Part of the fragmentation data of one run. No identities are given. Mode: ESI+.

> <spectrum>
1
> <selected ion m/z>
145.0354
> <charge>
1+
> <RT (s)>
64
# m/e | Intensity %
59.9413 | 11.0
84.9604 | 22.7
97.0084 | 5.8
100.9676 | 4.6
102.9708 | 4.3
115.9546 | 5.6
116.9624 | 4.5
116.9723 | 5.3
117.9703 | 6.7
118.9678 | 10.9
121.9667 | 6.0
122.0197 | 100.0
132.9572 | 5.5
133.9653 | 6.5

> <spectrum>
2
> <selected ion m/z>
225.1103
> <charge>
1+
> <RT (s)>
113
# m/e | Intensity %
70.0662 | 9.2
79.8820 | 6.6
84.0450 | 8.2
84.9606 | 9.7
86.0610 | 20.6
158.1317 | 7.0
165.0679 | 7.5
172.0296 | 8.1
197.0936 | 13.2
205.0354 | 6.9
207.1006 | 14.7
225.1093 | 100.0

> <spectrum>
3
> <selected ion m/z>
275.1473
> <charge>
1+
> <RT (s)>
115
# m/e | Intensity %
55.9435 | 4.0
70.0661 | 4.2
74.0129 | 4.1
168.9912 | 18.5
175.0016 | 8.3
184.9853 | 11.7
202.2414 | 4.8
232.0606 | 5.3
253.0848 | 17.4
275.1465 | 100.0

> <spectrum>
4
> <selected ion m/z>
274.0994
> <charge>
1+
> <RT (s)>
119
# m/e | Intensity %
54.9197 | 5.4
64.8957 | 6.4
75.0940 | 6.7
89.0288 | 6.8
89.0606 | 8.9
121.0294 | 8.1
166.9965 | 7.4
225.1999 | 8.7
231.0572 | 39.9
232.9286 | 10.6
249.0687 | 21.1
250.9369 | 10.2
251.0905 | 10.3
274.0990 | 100.0

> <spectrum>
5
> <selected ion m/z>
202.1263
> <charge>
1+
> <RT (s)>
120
# m/e | Intensity %
77.0061 | 5.1
84.9604 | 3.9
91.9193 | 2.2
95.0165 | 18.8
101.0602 | 2.1
110.0604 | 2.2
118.0323 | 15.7
136.0427 | 100.0
202.1261 | 16.8

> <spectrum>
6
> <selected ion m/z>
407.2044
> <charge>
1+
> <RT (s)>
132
# m/e | Intensity %
84.9713 | 1.5
165.1036 | 1.8
173.0788 | 4.6
179.9016 | 1.8
200.0897 | 2.0
215.0895 | 23.9
351.1409 | 2.0
407.2044 | 100.0

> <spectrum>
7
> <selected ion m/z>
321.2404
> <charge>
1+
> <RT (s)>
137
# m/e | Intensity %
53.8991 | 4.3
95.0161 | 7.0
136.9339 | 5.5
137.1233 | 6.8
321.2398 | 100.0

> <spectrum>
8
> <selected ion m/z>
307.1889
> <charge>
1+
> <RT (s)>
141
# m/e | Intensity %
93.0370 | 5.0
109.1019 | 5.2
121.1016 | 4.0
147.8481 | 3.9
163.9454 | 3.6
169.0862 | 4.7
171.0145 | 7.0
239.1154 | 4.2
259.0699 | 4.3
263.2912 | 3.8
291.9171 | 5.0
307.1880 | 100.0

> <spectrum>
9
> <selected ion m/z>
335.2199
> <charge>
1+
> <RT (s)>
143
# m/e | Intensity %
56.0242 | 3.0
178.2217 | 4.2
335.2192 | 100.0

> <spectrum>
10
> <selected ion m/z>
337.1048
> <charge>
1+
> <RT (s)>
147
# m/e | Intensity %
84.9237 | 1.4
85.0656 | 2.3
111.0449 | 2.4
123.1170 | 2.2
125.0210 | 1.6
141.1277 | 2.6
171.1383 | 3.8
176.1238 | 1.6
223.0586 | 1.4
227.9976 | 1.4
249.1846 | 1.8
299.0627 | 3.3
301.7990 | 1.5
337.1057 | 100.0

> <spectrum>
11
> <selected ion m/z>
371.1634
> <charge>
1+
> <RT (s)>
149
# m/e | Intensity %
73.0476 | 2.2
90.0922 | 1.7
91.0581 | 3.9
95.0165 | 6.0
136.0425 | 11.8
268.2649 | 6.1
282.2796 | 2.8
358.6809 | 1.9
371.1632 | 100.0

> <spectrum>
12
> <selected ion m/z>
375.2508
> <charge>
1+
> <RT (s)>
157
# m/e | Intensity %
55.8931 | 3.6
71.0864 | 6.4
103.9796 | 4.4
111.1178 | 5.3
155.0794 | 5.0
252.7819 | 4.8
375.2501 | 100.0

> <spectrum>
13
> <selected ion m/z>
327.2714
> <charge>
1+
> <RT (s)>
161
# m/e | Intensity %
67.0550 | 4.3
69.0706 | 3.8
77.0060 | 18.8
81.0707 | 5.0
95.0165 | 100.0
95.0860 | 4.6
113.0269 | 3.5
117.0369 | 5.8
118.0323 | 4.2
123.0420 | 3.0
131.0523 | 4.1
145.0683 | 4.0
309.2600 | 3.2
327.2716 | 52.4

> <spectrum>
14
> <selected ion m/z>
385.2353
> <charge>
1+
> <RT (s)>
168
# m/e | Intensity %
56.9116 | 3.6
123.0424 | 11.4
173.8075 | 5.2
197.0796 | 8.0
287.1259 | 10.8
385.2343 | 100.0

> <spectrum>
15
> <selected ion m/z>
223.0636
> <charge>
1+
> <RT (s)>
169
# m/e | Intensity %
71.9862 | 38.5
223.0636 | 100.0

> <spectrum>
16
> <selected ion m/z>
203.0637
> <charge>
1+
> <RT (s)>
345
# m/e | Intensity %
55.0215 | 2.0
112.9673 | 11.1
130.9775 | 7.2
161.0821 | 20.8
203.0643 | 100.0

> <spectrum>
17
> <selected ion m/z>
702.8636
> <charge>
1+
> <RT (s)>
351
# m/e | Intensity %
64.9782 | 2.7
66.0299 | 2.9
90.9773 | 49.5
123.9994 | 2.5
140.0149 | 2.9
158.1941 | 2.8
158.9643 | 63.6
185.9589 | 2.7
226.9518 | 100.0
294.9403 | 3.2
301.2774 | 3.5
335.2157 | 3.7
362.9262 | 17.0
430.9153 | 3.3

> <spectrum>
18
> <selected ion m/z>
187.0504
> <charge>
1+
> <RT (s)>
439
# m/e | Intensity %
55.9353 | 8.9
79.0216 | 8.3
84.9605 | 12.6
90.9478 | 6.3
94.0295 | 43.6
105.9352 | 7.5
108.9580 | 6.3
123.9458 | 10.5
128.9508 | 10.0
146.9609 | 6.5
163.1157 | 8.8
163.9402 | 11.9
181.9516 | 11.0
187.0503 | 100.0

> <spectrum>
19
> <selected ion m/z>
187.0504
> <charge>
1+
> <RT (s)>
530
# m/e | Intensity %
55.9353 | 10.7
79.0217 | 8.7
84.9602 | 12.7
91.0284 | 6.2
94.0293 | 52.5
123.9457 | 13.2
163.1151 | 7.7
163.9406 | 9.4
164.9081 | 8.9
181.9511 | 17.3
187.0508 | 100.0

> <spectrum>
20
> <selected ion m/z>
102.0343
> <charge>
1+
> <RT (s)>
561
# m/e | Intensity %
55.0551 | 3.6
56.9657 | 22.5
57.0708 | 12.0
60.0452 | 4.1
60.9585 | 6.9
60.9872 | 4.4
71.9527 | 5.0
73.0403 | 2.5
78.9978 | 13.2
79.0185 | 2.5
84.0450 | 10.1
84.9604 | 100.0
85.0656 | 4.3
97.0082 | 85.5

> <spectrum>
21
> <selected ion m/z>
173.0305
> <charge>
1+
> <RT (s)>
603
# m/e | Intensity %
56.9655 | 3.2
89.9405 | 4.3
90.9039 | 17.3
99.0038 | 9.7
107.9510 | 7.3
122.0198 | 55.4
125.9614 | 5.6
130.9671 | 5.1
131.9301 | 12.1
132.0040 | 12.4
148.9776 | 25.2
149.9407 | 51.2
150.0144 | 100.0
167.9516 | 4.5

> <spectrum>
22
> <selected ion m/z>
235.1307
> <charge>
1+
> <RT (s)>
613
# m/e | Intensity %
84.9603 | 10.0
95.0167 | 4.1
126.9034 | 4.8
126.9649 | 4.4
230.9571 | 5.3
235.1310 | 100.0

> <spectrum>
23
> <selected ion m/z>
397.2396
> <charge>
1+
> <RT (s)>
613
# m/e | Intensity %
51.9230 | 4.1
69.0452 | 5.1
70.9970 | 5.4
209.0783 | 8.3
229.1663 | 7.0
303.6764 | 5.8
379.2273 | 15.3
397.2383 | 100.0

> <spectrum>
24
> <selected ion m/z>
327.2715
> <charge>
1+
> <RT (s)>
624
# m/e | Intensity %
77.0060 | 12.7
95.0166 | 100.0
123.0419 | 4.7
133.0864 | 4.3
327.2720 | 26.6

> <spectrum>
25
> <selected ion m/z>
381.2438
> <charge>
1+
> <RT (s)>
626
# m/e | Intensity %
53.5208 | 3.9
55.2990 | 3.4
59.8778 | 3.5
64.5112 | 3.9
73.6669 | 4.3
381.2443 | 100.0

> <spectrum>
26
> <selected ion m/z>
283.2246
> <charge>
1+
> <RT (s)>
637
# m/e | Intensity %
55.0550 | 4.6
57.0707 | 6.1
69.0705 | 7.0
71.0865 | 7.1
81.0705 | 8.7
83.0865 | 4.3
93.0703 | 6.1
95.0862 | 12.2
109.1018 | 6.0
121.1013 | 5.3
123.0811 | 4.7
123.1177 | 6.4
209.0789 | 4.8
283.2249 | 100.0

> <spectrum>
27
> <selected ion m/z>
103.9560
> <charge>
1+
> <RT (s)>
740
# m/e | Intensity %
52.0192 | 2.7
52.9529 | 2.3
53.0030 | 3.2
53.9985 | 5.3
55.0187 | 6.1
59.0613 | 2.1
62.9299 | 100.0
63.0112 | 19.4
64.0192 | 9.4
77.0269 | 5.2
81.0217 | 4.7

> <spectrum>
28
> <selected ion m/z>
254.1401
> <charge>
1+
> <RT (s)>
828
# m/e | Intensity %
57.0814 | 2.8
69.0709 | 7.9
83.0867 | 6.8
87.0443 | 4.1
107.0609 | 5.9
172.0869 | 5.1
176.0872 | 3.8
195.1013 | 5.2
212.2377 | 10.4
213.1146 | 4.2
254.1405 | 100.0

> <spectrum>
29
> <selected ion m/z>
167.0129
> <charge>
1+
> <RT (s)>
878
# m/e | Intensity %
83.9305 | 6.8
84.9383 | 9.8
84.9604 | 63.8
85.9462 | 7.9
102.9487 | 19.0
102.9708 | 11.6
115.9643 | 9.3
125.9644 | 24.8
126.9725 | 10.7
140.9515 | 7.8
142.9672 | 100.0
143.9654 | 18.7
143.9758 | 9.5
144.9830 | 7.3

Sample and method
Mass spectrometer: Q Exactive
Study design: Serum from mice infected with LCMV was profiled by untargeted LC-MS/MS using an extraction protocol with a No Phree kit.
Run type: blank
Method: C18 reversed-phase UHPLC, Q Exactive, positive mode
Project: Lab Serum Samples - No Phree Kit 020520
